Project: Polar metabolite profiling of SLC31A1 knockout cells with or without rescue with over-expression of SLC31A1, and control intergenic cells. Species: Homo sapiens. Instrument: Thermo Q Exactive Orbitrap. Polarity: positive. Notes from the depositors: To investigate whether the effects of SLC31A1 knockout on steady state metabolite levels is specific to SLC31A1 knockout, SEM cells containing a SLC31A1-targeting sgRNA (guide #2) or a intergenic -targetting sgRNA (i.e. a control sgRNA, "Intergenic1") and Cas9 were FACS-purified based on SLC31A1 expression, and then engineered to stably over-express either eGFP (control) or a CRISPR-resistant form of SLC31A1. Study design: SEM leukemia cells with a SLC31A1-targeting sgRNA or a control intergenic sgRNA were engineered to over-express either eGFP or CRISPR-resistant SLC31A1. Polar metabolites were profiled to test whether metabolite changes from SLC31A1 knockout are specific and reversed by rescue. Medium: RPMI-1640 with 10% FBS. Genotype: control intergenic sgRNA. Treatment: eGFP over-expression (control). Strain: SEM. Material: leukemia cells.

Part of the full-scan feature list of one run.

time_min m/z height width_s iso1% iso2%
2.01 564.359 2.8e6 10 24 -
2.01 130.086 2.6e6 16 - -
2.03 274.201 4.3e8 11 15 1
2.03 170.117 2.0e8 13 9 -
2.03 242.175 8.1e7 11 14 1
2.03 335.106 6.0e7 10 15 5
2.03 160.043 4.4e7 10 8 5
2.03 176.070 2.5e7 10 10 -
2.03 380.164 1.4e7 10 22 -
2.03 357.088 1.3e7 10 18 -
2.03 297.130 8.3e6 11 10 -
2.03 361.183 6.7e6 13 17 -
2.03 329.156 6.5e6 13 9 -
2.03 413.189 5.5e6 14 17 45
2.03 327.141 4.9e6 13 - -
2.03 476.306 4.5e6 11 18 -
2.03 111.080 4.4e6 11 - -
2.03 159.076 3.9e6 14 - -
2.03 114.037 3.5e6 10 - -
2.03 286.151 3.0e6 14 - -
2.03 313.125 2.8e6 14 - -
2.03 373.062 2.8e6 8 - -
2.03 438.267 2.7e6 11 - -
2.03 283.115 2.6e6 17 - -
2.03 352.132 2.6e6 6 - -
2.06 85.076 7.0e6 8 - -
2.06 250.063 2.7e6 10 - -
2.08 432.280 7.0e6 11 25 -
2.08 433.215 3.5e6 13 - -
2.08 309.126 3.4e6 8 - -
2.11 228.159 1.3e8 8 13 -
2.11 226.180 3.2e7 8 13 -
2.11 459.068 2.5e7 8 23 7
2.11 244.190 1.9e7 8 14 -
2.11 213.098 1.5e7 10 8 -
2.11 388.254 1.3e7 8 15 -
2.11 401.189 6.4e6 11 - -
2.11 193.143 5.8e6 8 - -
2.11 487.223 5.5e6 10 - -
2.11 369.163 4.9e6 14 11 -
2.11 99.055 4.8e6 16 - -
2.11 274.151 3.6e6 14 - -
2.11 322.208 3.5e6 8 - -
2.11 126.055 3.1e6 8 - -
2.11 343.295 3.1e6 13 30 -
2.11 315.141 2.9e6 14 - -
2.11 367.147 2.8e6 14 - -
2.11 327.201 2.7e6 6 - -
2.11 170.056 2.6e6 10 - -
2.14 156.138 3.0e7 11 10 -
2.14 169.072 1.6e7 8 7 -
2.14 344.228 1.4e7 8 13 6
2.14 233.124 1.2e7 8 8 -
2.14 199.082 1.2e7 10 - -
2.14 317.157 8.1e6 8 - -
2.14 201.098 7.9e6 8 - -
2.14 126.066 7.4e6 10 - -
2.14 190.118 5.8e6 11 - -
2.14 355.147 3.9e6 13 - -
2.14 349.183 3.5e6 10 - -
2.14 265.150 3.1e6 6 - -
2.14 559.256 2.9e6 11 - -
2.14 174.149 2.9e6 13 - -
2.14 473.222 2.7e6 11 - -
2.14 236.047 2.6e6 6 - -
2.14 212.164 2.6e6 8 - -
2.16 239.149 5.2e7 10 10 2
2.16 300.201 2.6e7 8 12 17
2.16 283.175 1.5e7 8 14 -
2.16 256.175 1.3e7 6 11 5
2.16 112.087 1.1e7 6 - -
2.16 371.165 1.1e7 8 15 -
2.16 73.076 1.1e7 8 - -
2.16 285.130 1.1e7 10 9 48
2.16 443.197 1.1e7 10 18 -
2.16 253.104 9.9e6 10 9 -
2.16 231.109 9.2e6 10 - -
2.16 98.071 8.4e6 8 - -
2.16 357.163 7.3e6 10 - -
2.16 271.115 7.2e6 8 12 -
2.16 359.166 5.3e6 16 - -
2.16 389.189 4.7e6 10 - -
2.16 241.104 4.5e6 8 - -
2.16 325.136 4.5e6 10 13 -
2.16 137.082 4.4e6 6 - -
2.16 285.117 4.4e6 6 - -
2.16 288.141 4.1e6 8 - -
2.16 305.157 3.9e6 8 - -
2.16 394.241 3.9e6 10 - -
2.16 263.135 3.6e6 10 - -
2.16 140.082 3.2e6 6 - -
2.16 210.098 2.9e6 14 - -
2.16 97.076 2.9e6 10 - -
2.16 101.071 2.8e6 8 - -
2.19 192.159 2.5e7 14 9 -
2.19 515.230 4.5e6 10 - -
2.19 445.052 3.7e6 8 24 -
2.19 222.031 3.2e6 14 - -
2.19 118.086 3.0e6 158 - -
2.19 239.139 2.9e6 10 - -
2.19 357.149 2.7e6 14 - -
2.35 195.123 3.0e7 19 9 -
2.46 114.091 1.4e7 16 7 -
2.46 98.071 3.1e6 6 - -
2.49 124.087 6.8e6 8 - -
2.49 85.040 6.7e6 18 4 -
2.49 85.076 3.8e6 5 - -
2.54 327.139 7.5e6 31 11 -
2.54 125.071 5.5e6 19 - -
2.57 114.066 5.8e6 26 5 -
2.59 243.106 1.8e7 24 7 -
2.59 157.072 1.5e7 24 5 -
2.59 172.133 1.1e7 24 - -
2.59 189.098 7.1e6 22 6 -
2.59 334.310 7.0e6 40 23 -
2.59 221.124 3.5e6 24 - -
2.65 85.076 8.2e6 6 - -
2.65 103.087 3.3e6 11 - -
2.65 241.091 3.3e6 27 8 -
2.73 151.096 2.5e7 19 6 -
2.73 168.123 5.6e6 19 - -
2.75 73.076 1.3e7 6 - -
2.75 112.087 1.2e7 6 6 -
2.75 98.071 9.5e6 6 - -
2.75 137.082 5.6e6 6 - -
2.75 399.171 5.1e6 48 - -
2.75 187.082 4.9e6 27 8 -
2.75 125.082 4.6e6 6 - -
2.75 315.138 4.2e6 35 9 -
2.75 101.071 3.9e6 6 - -
2.75 140.082 3.7e6 6 - -
2.75 97.076 3.3e6 6 - -
2.75 136.087 3.0e6 6 - -
2.75 110.071 2.8e6 6 - -
2.75 253.191 2.7e6 22 19 -
2.75 154.097 2.6e6 6 - -
2.86 111.055 3.3e6 13 - -
2.86 229.104 3.2e6 34 - -
2.91 83.060 2.1e7 8 - -
2.91 96.044 2.6e6 11 - -
2.94 202.180 3.7e6 26 - -
2.97 250.201 1.5e7 21 13 -
2.97 158.117 3.8e6 18 10 -
2.97 137.071 2.8e6 21 8 -
2.97 218.175 2.7e6 21 13 -
2.99 83.060 3.1e7 11 5 4
2.99 155.081 2.7e7 18 7 -
2.99 100.076 1.2e7 21 5 -
3.05 313.123 2.7e6 26 8 -
3.07 123.055 2.9e7 13 6 -
3.10 85.076 1.3e7 6 - -
3.10 103.087 4.5e6 6 - -
3.15 97.040 7.5e6 8 5 -
3.18 113.071 9.6e6 5 - -
3.18 239.175 8.3e6 21 14 -
3.21 417.021 7.4e6 24 21 7
3.21 141.066 4.5e6 29 6 -
3.21 97.076 3.6e6 19 5 -
3.21 120.065 3.2e6 16 - -
3.31 148.097 3.3e6 18 7 -
3.34 130.086 3.7e6 18 7 -
3.34 355.145 2.9e6 22 9 -
3.34 187.071 2.6e6 18 7 -
3.45 311.073 1.5e7 18 13 2
3.47 289.091 2.9e7 19 13 2
3.47 127.039 2.0e7 19 7 -
3.50 171.113 5.5e6 153 - -
3.50 204.123 4.8e6 49 11 -
3.50 104.071 2.8e6 147 - -
3.53 185.092 1.5e7 17 8 -
3.58 171.076 6.3e6 37 7 -
3.60 232.154 2.2e7 32 12 1
3.60 199.080 8.6e6 17 6 -
3.60 127.050 7.9e6 27 6 -
3.60 127.086 3.5e6 27 - -
3.63 466.907 1.5e7 32 16 -
3.63 85.076 5.0e6 6 - -
3.63 102.066 2.9e6 27 - -
3.63 103.087 2.6e6 6 - -
3.68 113.071 4.7e7 17 6 -
3.71 145.072 2.0e7 19 4 -
3.71 118.122 1.3e7 21 6 -
3.71 116.045 5.3e6 17 4 -
3.71 95.060 3.8e6 19 6 -
3.71 73.040 3.0e6 19 - -
3.74 99.055 3.2e7 8 4 -
3.74 468.903 2.9e6 30 19 8
3.76 450.933 2.9e7 29 16 13
3.76 170.081 1.7e7 17 8 -
3.79 85.076 4.3e6 10 - -
3.82 125.071 7.8e6 17 6 -
3.84 143.081 4.3e7 17 7 1
3.92 85.076 3.2e6 6 - -
3.95 150.112 6.2e6 25 6 -
4.00 175.082 3.5e6 16 6 -
4.03 445.978 6.0e7 57 17 12
4.08 353.116 4.3e6 49 17 -
4.08 172.060 2.8e6 19 8 -
4.19 99.055 1.5e7 14 4 -
4.19 81.045 9.0e6 14 4 -
